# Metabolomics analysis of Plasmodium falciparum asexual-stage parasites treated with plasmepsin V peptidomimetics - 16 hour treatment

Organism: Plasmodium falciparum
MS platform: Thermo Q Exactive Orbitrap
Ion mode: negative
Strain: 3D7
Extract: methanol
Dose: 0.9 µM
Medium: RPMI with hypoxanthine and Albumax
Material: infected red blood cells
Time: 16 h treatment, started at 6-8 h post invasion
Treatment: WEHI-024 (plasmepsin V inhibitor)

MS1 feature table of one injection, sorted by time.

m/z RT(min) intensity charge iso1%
739.262 3.08 8.3e4 - -
719.097 3.08 8.0e4 - -
1120.632 3.08 7.6e4 - -
188.925 3.10 2.0e5 - -
188.906 3.10 1.0e5 - -
648.119 3.10 7.2e4 - -
236.105 3.11 7.2e4 - -
228.888 3.13 9.1e4 - -
739.763 3.13 7.7e4 - -
655.290 3.13 6.9e4 - -
91.639 3.14 9.3e4 - -
235.170 3.14 7.9e4 - -
297.153 3.14 7.3e4 - -
732.095 3.16 2.2e5 - -
537.832 3.16 2.1e5 - -
474.314 3.16 1.1e5 - -
702.794 3.16 8.2e4 - -
206.047 3.16 7.6e4 - -
102.990 3.17 1.1e5 - -
1003.672 3.17 1.1e5 - -
557.842 3.17 1.1e5 - -
758.774 3.17 1.1e5 - -
610.825 3.22 1.3e5 - -
228.901 3.22 1.0e5 - -
630.833 3.22 8.7e4 - -
939.704 3.22 5.9e4 - -
188.954 3.24 1.7e5 - -
116.934 3.24 1.6e5 - -
895.371 3.24 1.2e5 - -
716.791 3.24 1.2e5 - -
122.958 3.24 1.2e5 - -
91.639 3.24 1.0e5 - -
171.139 3.24 8.4e4 - -
141.982 3.24 8.1e4 - -
717.446 3.24 6.6e4 - -
228.908 3.25 1.7e5 - -
515.850 3.25 1.5e5 - -
294.869 3.25 1.1e5 - -
652.791 3.25 1.0e5 - -
866.720 3.25 9.6e4 - -
115.076 3.25 8.0e4 - -
792.246 3.27 1.2e5 - -
822.754 3.27 1.1e5 - -
1049.989 3.27 1.0e5 - -
580.814 3.27 9.4e4 - -
966.013 3.27 9.3e4 - -
972.682 3.27 8.7e4 - -
739.763 3.27 8.6e4 - -
666.781 3.27 7.8e4 - -
1056.655 3.27 7.6e4 - -
825.227 3.29 1.0e5 - -
557.294 3.29 7.1e4 - -
168.962 3.30 1.0e5 - -
163.964 3.30 8.7e4 - -
633.300 3.32 1.1e5 - -
1116.641 3.32 7.7e4 - -
826.732 3.33 1.0e5 - -
950.692 3.35 2.3e5 - -
769.773 3.35 9.5e4 - -
747.791 3.35 9.4e4 - -
250.037 3.35 7.1e4 - -
100.975 3.35 7.0e4 - -
101.989 3.37 1.5e5 - -
705.797 3.37 1.2e5 - -
228.895 3.37 1.1e5 - -
199.170 3.37 1.0e5 - -
560.818 3.37 8.7e4 - -
633.797 3.37 7.1e4 - -
767.417 3.38 2.1e5 - -
188.969 3.38 1.9e5 - -
228.970 3.38 1.4e5 - -
122.984 3.38 1.2e5 - -
811.762 3.38 9.7e4 - -
1142.621 3.38 9.5e4 - -
228.901 3.38 8.6e4 - -
100.998 3.38 8.3e4 - -
228.885 3.38 7.6e4 - -
700.485 3.38 7.4e4 - -
221.155 3.38 7.3e4 - -
754.084 3.40 2.5e5 - -
188.907 3.40 1.6e5 - -
122.950 3.40 9.5e4 - -
599.833 3.40 7.9e4 - -
100.972 3.40 7.8e4 - -
727.781 3.40 7.5e4 - -
228.913 3.41 1.2e5 - -
736.798 3.41 1.2e5 - -
169.098 3.41 1.1e5 - -
188.916 3.41 1.1e5 - -
193.051 3.41 7.4e4 - -
228.951 3.43 1.1e5 - -
212.075 3.43 6.2e4 - -
207.139 3.43 6.2e4 - -
124.972 3.44 1.7e5 - -
188.954 3.44 1.7e5 - -
122.000 3.44 1.1e5 - -
325.904 3.44 9.2e4 - -
686.783 3.44 6.9e4 - -
100.979 3.46 1.1e5 - -
420.877 3.46 1.0e5 - -
524.876 3.48 1.3e5 - -
853.484 3.49 1.1e5 - -
536.377 3.51 1.1e5 - -
239.140 3.51 1.0e5 - -
1010.754 3.52 2.0e5 - -
93.063 3.52 8.3e4 - -
1013.776 3.54 2.7e5 - -
964.493 3.54 2.4e5 - -
1001.252 3.54 1.6e5 - -
962.477 3.54 1.5e5 - -
569.266 3.54 1.3e5 - -
93.175 3.54 7.0e4 - -
332.174 3.55 3.5e5 - -
515.331 3.55 3.2e5 - -
983.736 3.55 2.9e5 - -
1007.732 3.55 2.3e5 - -
623.491 3.55 1.8e5 - -
743.486 3.55 1.8e5 - -
714.478 3.55 1.8e5 - -
85.951 3.55 1.4e5 - -
767.490 3.57 3.1e5 - -
453.335 3.57 2.9e5 - -
346.724 3.57 2.7e5 - -
347.229 3.57 2.4e5 - -
879.502 3.57 2.4e5 1 68
715.476 3.57 2.3e5 - -
908.536 3.57 2.0e5 - -
165.019 3.57 2.0e5 - -
164.035 3.58 3.5e5 - -
914.479 3.58 3.4e5 1 36
719.470 3.58 3.0e5 1 61
943.516 3.58 2.8e5 - -
800.551 3.58 2.7e5 - -
568.264 3.58 2.6e5 - -
1044.442 3.58 2.2e5 - -
1046.455 3.58 2.1e5 - -
610.489 3.58 1.8e5 - -
620.475 3.58 1.1e5 - -
92.613 3.58 7.8e4 - -
751.529 3.60 3.5e5 - -
1023.464 3.60 3.3e5 1 59
415.753 3.60 3.3e5 - -
1035.765 3.60 2.2e5 - -
804.481 3.60 2.1e5 - -
89.948 3.60 2.0e5 - -
778.519 3.60 9.0e4 - -
86.174 3.60 6.6e4 - -
390.745 3.62 3.6e5 - -
92.725 3.62 2.1e5 - -
90.282 3.62 1.5e5 - -
670.458 3.62 1.5e5 - -
1037.780 3.62 1.4e5 - -
95.394 3.62 7.8e4 - -
793.506 3.63 3.5e5 - -
1009.748 3.63 3.4e5 - -
881.518 3.63 3.0e5 - -
755.492 3.63 2.7e5 - -
98.397 3.63 2.2e5 - -
87.728 3.63 1.2e5 - -
92.504 3.65 3.4e5 - -
402.746 3.65 2.8e5 - -
944.525 3.65 2.6e5 - -
92.949 3.65 2.0e5 - -
87.506 3.65 1.5e5 - -
645.451 3.65 1.4e5 - -
93.287 3.65 1.2e5 - -
87.170 3.65 9.0e4 - -
524.377 3.66 3.5e5 - -
327.180 3.66 3.1e5 - -
87.730 3.66 2.9e5 - -
183.012 3.66 1.7e5 - -
90.397 3.66 1.3e5 - -
89.835 3.66 1.3e5 - -
95.282 3.66 1.2e5 - -
353.343 3.66 1.2e5 - -
95.954 3.66 1.1e5 - -
98.509 3.66 1.1e5 - -
717.483 3.68 2.9e5 - -
756.491 3.68 1.5e5 - -
98.395 3.68 1.0e5 - -
92.067 3.68 1.0e5 - -
359.731 3.68 9.7e4 - -
1012.769 3.69 3.4e5 - -
92.615 3.69 2.1e5 - -
100.982 3.71 1.6e5 - -
939.481 3.72 3.4e5 - -
892.492 3.72 2.4e5 - -
255.181 3.74 2.7e5 - -
684.266 3.74 1.3e5 - -
228.920 3.75 1.4e5 - -
286.273 3.77 1.1e5 - -
223.029 3.77 9.8e4 - -
796.390 3.78 2.6e5 - -
330.252 3.78 2.5e5 - -
661.506 3.78 2.3e5 - -
295.264 3.78 1.3e5 - -
255.088 3.78 1.3e5 - -
840.556 3.80 3.3e5 - -
511.304 3.80 2.6e5 - -
256.222 3.81 1.2e5 - -
90.951 3.81 1.1e5 - -
91.287 3.81 9.1e4 - -
753.565 3.83 2.5e5 - -
489.304 3.83 2.5e5 - -
339.327 3.83 2.4e5 - -
508.474 3.83 1.1e5 - -
100.989 3.83 9.9e4 - -
221.082 3.84 3.1e5 - -
564.536 3.84 2.9e5 - -
299.259 3.84 2.1e5 - -
780.591 3.84 1.6e5 - -
85.173 3.84 9.6e4 - -
507.836 3.84 9.4e4 - -
297.244 3.86 3.4e5 - -
255.255 3.86 3.2e5 - -
277.181 3.86 3.1e5 - -
848.520 3.86 1.4e5 - -
140.984 3.86 1.1e5 - -
271.228 3.86 1.0e5 - -
144.981 3.86 1.0e5 - -
737.496 3.88 3.4e5 - -
301.218 3.88 3.4e5 - -
225.072 3.88 2.7e5 - -
665.536 3.88 2.3e5 - -
249.079 3.88 2.3e5 - -
90.173 3.88 1.7e5 - -
309.171 3.89 2.3e5 - -
239.201 3.89 2.0e5 - -
91.175 3.89 1.0e5 - -
91.177 3.91 3.2e5 - -
840.546 3.91 2.8e5 1 35
726.545 3.91 2.6e5 - -
632.639 3.91 2.1e5 - -
638.511 3.91 2.1e5 - -
255.197 3.91 2.0e5 - -
377.158 3.91 2.0e5 - -
299.202 3.91 1.7e5 - -
823.585 3.92 3.4e5 - -
255.283 3.92 2.9e5 - -
283.323 3.92 2.8e5 - -
850.613 3.92 2.6e5 - -
850.526 3.92 2.2e5 - -
90.953 3.92 2.2e5 - -
169.098 3.92 2.0e5 - -
873.604 3.92 1.0e5 - -
143.071 3.92 7.2e4 - -
88.286 3.92 6.1e4 - -
220.147 3.94 2.9e5 - -
713.484 3.94 2.7e5 - -
367.358 3.94 2.0e5 - -
690.510 3.94 1.7e5 - -
622.337 3.94 8.6e4 - -
188.911 3.94 8.6e4 - -
94.292 3.94 6.0e4 - -
866.560 3.95 3.3e5 1 46
283.213 3.95 1.8e5 - -
255.189 3.95 1.7e5 - -
188.971 3.95 1.6e5 - -
168.962 3.95 6.4e4 - -
872.600 3.97 2.9e5 - -
816.542 3.97 2.8e5 - -
538.516 3.97 2.0e5 - -
632.597 3.97 1.7e5 - -
281.233 3.97 9.1e4 - -
761.542 3.98 2.4e5 - -
927.540 3.98 2.2e5 1 92
769.560 3.98 1.6e5 - -
225.173 3.98 8.5e4 - -
167.961 4.00 1.6e5 - -
793.554 4.01 3.5e5 - -
559.815 4.01 1.6e5 - -
187.134 4.01 7.3e4 - -
871.590 4.03 3.3e5 - -
796.564 4.03 2.0e5 - -
924.522 4.03 1.9e5 - -
817.545 4.03 1.6e5 - -
730.541 4.03 1.5e5 - -
950.538 4.03 8.6e4 - -
273.925 4.03 7.5e4 - -
284.251 4.03 7.4e4 - -
91.022 4.03 5.6e4 - -
871.662 4.04 2.9e5 - -
253.144 4.04 7.2e4 - -
141.982 4.04 6.6e4 - -
464.183 4.04 5.5e4 - -
172.143 4.06 3.0e5 - -
728.562 4.06 2.4e5 - -
544.267 4.06 2.1e5 - -
368.384 4.06 1.8e5 - -
848.524 4.06 9.6e4 - -
954.571 4.06 8.9e4 - -
524.299 4.07 2.6e5 - -
822.494 4.07 2.6e5 - -
348.388 4.07 2.5e5 - -
930.568 4.07 2.1e5 - -
154.087 4.07 1.9e5 - -
522.284 4.07 1.6e5 - -
91.289 4.07 1.5e5 - -
906.563 4.07 1.5e5 - -
727.550 4.07 7.6e4 - -
401.369 4.09 2.3e5 - -
358.154 4.09 1.8e5 - -
720.498 4.09 1.3e5 - -
719.537 4.09 1.3e5 - -
269.129 4.09 7.5e4 - -
92.067 4.09 5.6e4 - -
599.320 4.10 3.3e5 1 23
800.506 4.10 2.8e5 - -
254.103 4.10 2.5e5 - -
688.495 4.10 2.4e5 - -
337.331 4.10 2.0e5 - -
679.505 4.10 1.3e5 - -
1008.505 4.10 1.1e5 - -
193.123 4.10 1.0e5 - -
952.555 4.10 7.7e4 - -
284.114 4.10 6.6e4 - -
169.123 4.12 2.6e5 - -
1010.520 4.12 2.0e5 - -
925.527 4.12 7.4e4 - -
268.083 4.13 2.3e5 - -
387.157 4.15 1.3e5 - -
371.125 4.15 1.2e5 - -
988.537 4.15 1.0e5 - -
146.980 4.15 7.1e4 - -
100.974 4.15 5.8e4 - -
845.645 4.17 1.8e5 - -
878.540 4.17 1.8e5 - -
616.472 4.17 1.5e5 - -
872.666 4.17 1.4e5 - -
239.140 4.17 1.1e5 - -
206.960 4.17 8.2e4 - -
931.574 4.17 6.4e4 - -
238.109 4.18 1.8e5 - -
91.289 4.18 6.4e4 - -
211.134 4.20 5.5e4 - -
948.518 4.20 5.4e4 - -
350.138 4.21 1.2e5 - -
334.918 4.21 5.7e4 - -
791.596 4.23 2.0e5 - -
368.885 4.23 1.3e5 - -
798.492 4.23 1.2e5 - -
227.129 4.23 1.0e5 - -
526.293 4.23 9.7e4 - -
173.118 4.24 3.0e5 - -
90.953 4.24 1.2e5 - -
526.832 4.24 1.2e5 - -
327.117 4.24 1.1e5 - -
1011.523 4.24 8.6e4 - -
612.390 4.26 2.4e5 1 42
489.362 4.26 2.2e5 - -
785.545 4.26 1.6e5 - -
485.265 4.26 6.4e4 - -
330.119 4.27 1.3e5 - -
620.598 4.27 1.2e5 - -
502.291 4.27 5.9e4 - -
487.346 4.29 2.1e5 - -
188.972 4.29 1.9e5 - -
122.984 4.29 1.2e5 - -
685.780 4.29 1.1e5 - -
571.334 4.29 1.1e5 - -
426.359 4.29 1.0e5 - -
1014.675 4.29 9.8e4 - -
168.962 4.29 9.4e4 - -
165.041 4.30 2.0e5 - -
761.483 4.30 1.1e5 - -
464.315 4.30 8.6e4 - -
592.568 4.30 6.2e4 - -
140.972 4.30 5.3e4 - -
424.344 4.32 1.2e5 - -
691.326 4.32 1.1e5 - -
359.125 4.32 5.2e4 - -
580.326 4.33 2.7e5 1 45
606.340 4.33 2.4e5 1 39
572.342 4.33 2.2e5 1 28
484.328 4.33 1.5e5 - -
238.596 4.33 1.3e5 - -
916.494 4.33 1.3e5 - -
780.593 4.33 1.2e5 - -
604.325 4.35 1.5e5 1 32
459.250 4.35 1.4e5 - -
327.135 4.35 1.3e5 - -
613.393 4.35 6.2e4 - -
570.336 4.37 3.4e5 - -
448.307 4.37 2.8e5 1 36
544.310 4.37 2.7e5 - -
437.266 4.37 2.3e5 - -
277.018 4.37 2.2e5 - -
666.325 4.37 1.3e5 - -
163.077 4.37 1.2e5 - -
859.534 4.37 1.0e5 - -
851.525 4.37 9.2e4 - -
688.308 4.37 5.5e4 - -
690.323 4.38 2.7e5 - -
431.219 4.38 1.4e5 - -
435.252 4.38 1.3e5 - -
341.115 4.38 1.2e5 - -
632.596 4.38 1.0e5 - -
568.363 4.38 9.3e4 - -
554.310 4.38 8.5e4 - -
195.079 4.40 1.9e5 - -
